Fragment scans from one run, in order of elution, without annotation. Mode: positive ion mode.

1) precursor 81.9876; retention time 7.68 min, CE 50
40.961=1.00
50.776=0.08
55.976=0.08
58.664=0.10

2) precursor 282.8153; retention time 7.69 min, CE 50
54.155=0.61
57.507=0.64
60.100=0.68
65.242=0.65
78.774=0.67
91.224=0.64
92.205=0.63
112.896=0.75
114.893=1.00
233.615=0.63

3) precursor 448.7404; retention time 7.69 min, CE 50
112.895=1.00
137.104=0.82
179.203=0.88
339.792=0.77

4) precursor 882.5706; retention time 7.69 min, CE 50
94.125=0.12
122.924=1.00
124.923=0.47
206.886=0.41
208.884=0.39
290.847=0.21
292.846=0.20
294.845=0.13
466.686=0.10
525.509=0.13

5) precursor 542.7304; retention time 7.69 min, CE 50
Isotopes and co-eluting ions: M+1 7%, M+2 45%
122.924=1.00
206.886=0.47

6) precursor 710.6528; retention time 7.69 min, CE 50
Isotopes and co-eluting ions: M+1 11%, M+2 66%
122.924=1.00
206.886=0.55
290.847=0.15

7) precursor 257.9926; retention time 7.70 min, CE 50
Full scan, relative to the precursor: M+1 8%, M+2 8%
53.627=0.75
67.022=0.97
150.416=1.00
240.669=0.97

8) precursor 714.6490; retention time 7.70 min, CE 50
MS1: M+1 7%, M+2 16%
122.924=1.00
124.922=0.65
169.125=0.12
198.240=0.11
206.886=0.51
207.113=0.11
208.885=0.31
292.845=0.24

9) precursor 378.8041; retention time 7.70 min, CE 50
69.105=0.49
124.923=1.00
142.545=0.60
168.480=0.64

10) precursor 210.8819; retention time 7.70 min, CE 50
54.608=0.80
60.946=0.72
78.739=0.82
124.923=1.00
154.673=0.69
188.819=0.73

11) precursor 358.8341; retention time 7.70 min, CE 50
50.550=0.78
77.852=0.89
82.391=0.96
94.807=0.86
274.018=0.79
308.999=1.00

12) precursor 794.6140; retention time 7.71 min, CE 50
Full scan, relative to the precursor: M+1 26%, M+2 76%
122.924=1.00
206.886=0.62
290.847=0.35

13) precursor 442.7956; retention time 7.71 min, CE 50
71.058=0.37
122.924=1.00
219.819=0.33
222.863=0.35
304.272=0.36
401.002=0.37

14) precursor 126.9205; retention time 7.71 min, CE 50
40.961=1.00
41.098=0.11
58.641=0.12
79.857=0.12
86.352=0.13
87.864=0.12

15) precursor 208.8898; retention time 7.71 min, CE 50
75.065=0.05
122.924=0.54
124.922=1.00

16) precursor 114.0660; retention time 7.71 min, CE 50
44.049=1.00
86.060=0.12
86.072=0.12
114.066=0.88

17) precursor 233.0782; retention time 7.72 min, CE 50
71.674=0.74
74.120=0.75
74.916=1.00
84.848=0.65
114.770=0.92
158.951=0.79
197.009=0.86
219.370=0.81

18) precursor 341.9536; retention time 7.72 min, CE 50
51.290=0.73
54.995=0.73
91.527=0.75
92.087=0.86
141.957=0.80
296.666=1.00

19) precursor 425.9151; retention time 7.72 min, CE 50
55.633=0.89
104.383=0.93
137.587=0.94
147.580=0.85
153.153=0.85
179.347=0.92
208.860=1.00

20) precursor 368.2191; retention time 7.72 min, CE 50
57.337=1.00
58.544=0.85
58.654=0.79
69.780=0.90
116.912=0.88

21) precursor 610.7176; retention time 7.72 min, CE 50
89.802=0.69
122.924=1.00
132.752=0.62
539.000=0.68
594.966=0.64

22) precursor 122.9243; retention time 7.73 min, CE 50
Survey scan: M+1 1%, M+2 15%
41.913=0.15
51.997=0.16
76.094=0.25
122.924=1.00

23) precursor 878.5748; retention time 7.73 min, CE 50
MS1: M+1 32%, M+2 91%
122.924=1.00
206.886=0.52
290.847=0.38

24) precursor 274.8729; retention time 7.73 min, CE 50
53.200=0.29
60.504=0.33
83.413=0.32
89.357=0.29
97.122=0.29
109.463=0.31
122.925=1.00
196.185=0.33

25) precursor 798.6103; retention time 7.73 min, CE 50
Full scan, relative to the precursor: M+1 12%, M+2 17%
122.924=1.00
124.922=0.73
173.936=0.11
206.886=0.43
208.884=0.39
281.185=0.13
290.847=0.25
292.845=0.28
513.727=0.11
522.964=0.10

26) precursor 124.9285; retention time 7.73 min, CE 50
40.961=1.00

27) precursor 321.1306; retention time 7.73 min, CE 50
50.011=1.00
134.952=0.86
220.927=0.78

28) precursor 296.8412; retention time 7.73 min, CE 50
57.338=0.85
62.998=0.80
64.235=0.91
71.418=0.87
112.781=0.98
126.920=1.00
147.011=0.86

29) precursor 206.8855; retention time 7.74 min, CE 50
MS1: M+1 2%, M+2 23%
122.924=1.00

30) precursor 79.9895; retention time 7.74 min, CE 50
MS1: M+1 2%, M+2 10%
46.371=0.96
48.918=1.00
50.290=0.89
52.014=0.85
75.546=0.91

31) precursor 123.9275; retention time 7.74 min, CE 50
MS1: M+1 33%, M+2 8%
40.961=1.00
85.560=0.75
111.091=0.74
113.473=0.74

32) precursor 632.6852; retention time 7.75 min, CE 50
69.935=0.98
137.999=0.98
460.283=0.99
562.472=0.97
597.298=1.00

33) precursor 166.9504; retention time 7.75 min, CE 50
43.699=0.90
62.580=1.00
146.223=0.90

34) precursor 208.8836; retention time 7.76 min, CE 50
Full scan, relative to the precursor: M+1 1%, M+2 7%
65.643=0.04
122.924=0.50
124.922=1.00

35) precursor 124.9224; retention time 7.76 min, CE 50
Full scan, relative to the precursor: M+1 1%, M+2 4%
40.961=1.00

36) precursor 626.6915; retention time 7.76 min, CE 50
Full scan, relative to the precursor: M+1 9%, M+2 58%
122.924=1.00
206.886=0.47
290.848=0.08

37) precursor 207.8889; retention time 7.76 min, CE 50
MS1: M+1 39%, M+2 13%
50.045=0.72
60.450=0.71
122.926=1.00
163.000=0.67
169.264=0.74

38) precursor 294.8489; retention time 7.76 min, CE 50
122.925=0.25
124.922=1.00
126.921=0.26
128.124=0.08
137.853=0.10

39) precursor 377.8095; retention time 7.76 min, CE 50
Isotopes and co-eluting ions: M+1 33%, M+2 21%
95.065=0.74
109.997=0.74
228.430=1.00
265.188=0.77

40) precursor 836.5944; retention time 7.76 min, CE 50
122.925=1.00
290.849=0.63
336.280=0.53
588.453=0.43

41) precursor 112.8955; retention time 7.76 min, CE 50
70.065=0.55
96.081=0.51
112.896=1.00

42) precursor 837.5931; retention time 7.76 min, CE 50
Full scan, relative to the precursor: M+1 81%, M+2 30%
122.925=1.00
131.067=0.26
143.125=0.22
167.813=0.21
206.886=0.28
290.849=0.29

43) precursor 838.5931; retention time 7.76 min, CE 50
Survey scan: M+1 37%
122.925=1.00
206.887=0.49
272.447=0.47
523.857=0.46

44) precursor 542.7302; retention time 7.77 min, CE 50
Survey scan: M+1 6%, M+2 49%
122.924=1.00
206.886=0.46

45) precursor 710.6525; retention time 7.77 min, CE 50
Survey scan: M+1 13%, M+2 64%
122.924=1.00
206.886=0.58
206.909=0.05
290.847=0.15

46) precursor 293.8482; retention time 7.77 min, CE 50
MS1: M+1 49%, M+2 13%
50.686=0.67
69.745=0.56
71.333=0.52
76.249=0.56
122.925=1.00
124.923=0.75

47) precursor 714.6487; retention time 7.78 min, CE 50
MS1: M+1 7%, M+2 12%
79.990=0.20
122.925=1.00
124.923=0.64
206.886=0.50
208.884=0.56
292.851=0.20
332.231=0.21

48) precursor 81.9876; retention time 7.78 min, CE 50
40.961=1.00
55.778=0.08

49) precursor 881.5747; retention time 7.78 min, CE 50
122.925=1.00
124.923=0.28
148.995=0.12
206.886=0.40
208.884=0.26
292.844=0.27
317.952=0.13

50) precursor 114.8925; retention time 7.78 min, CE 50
40.961=0.57
44.049=0.44
58.995=0.30
70.065=0.73
72.081=1.00
87.092=0.47

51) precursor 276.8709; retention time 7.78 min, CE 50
50.181=0.85
55.417=0.75
59.804=0.76
61.028=0.88
68.162=0.82
73.369=1.00
99.506=0.82
104.914=0.80
124.922=0.96
211.272=0.73

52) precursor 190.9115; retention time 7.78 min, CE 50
50.447=0.68
59.261=1.00
84.190=0.84
94.096=0.74

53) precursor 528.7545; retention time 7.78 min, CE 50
72.139=0.79
90.340=0.75
95.585=1.00
97.758=0.93
98.099=0.81
224.666=0.96
319.913=0.99
401.554=0.93
442.534=0.90

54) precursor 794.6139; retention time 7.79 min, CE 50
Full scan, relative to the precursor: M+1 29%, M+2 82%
122.924=1.00
206.886=0.70
290.847=0.42
587.410=0.04

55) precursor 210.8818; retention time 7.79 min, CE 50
64.628=0.98
65.560=0.82
79.818=1.00
134.455=0.90
141.905=0.91

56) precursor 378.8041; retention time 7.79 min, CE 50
99.467=0.93
276.817=0.93
311.881=1.00

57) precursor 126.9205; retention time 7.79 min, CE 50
40.961=1.00
43.269=0.16
43.866=0.16
46.329=0.16
58.690=0.16
78.671=0.18

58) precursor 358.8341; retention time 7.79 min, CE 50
122.924=1.00
136.490=0.74
317.987=0.82

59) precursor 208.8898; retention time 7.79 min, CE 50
122.925=0.45
124.923=1.00

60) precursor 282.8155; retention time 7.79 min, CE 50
54.187=0.77
63.840=0.90
124.359=1.00
134.493=0.75

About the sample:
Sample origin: Homo sapiens (uninfected)
MS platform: Thermo Orbitrap Exploris 240
Sample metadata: health: uninfected; treatment: vehicle (DMSO); material: red blood cells; time: 12 h; chromatography: HILIC; Atlantis Premier BEH Z-HILIC (100 x 2.1mm, 1.7um)
Dataset: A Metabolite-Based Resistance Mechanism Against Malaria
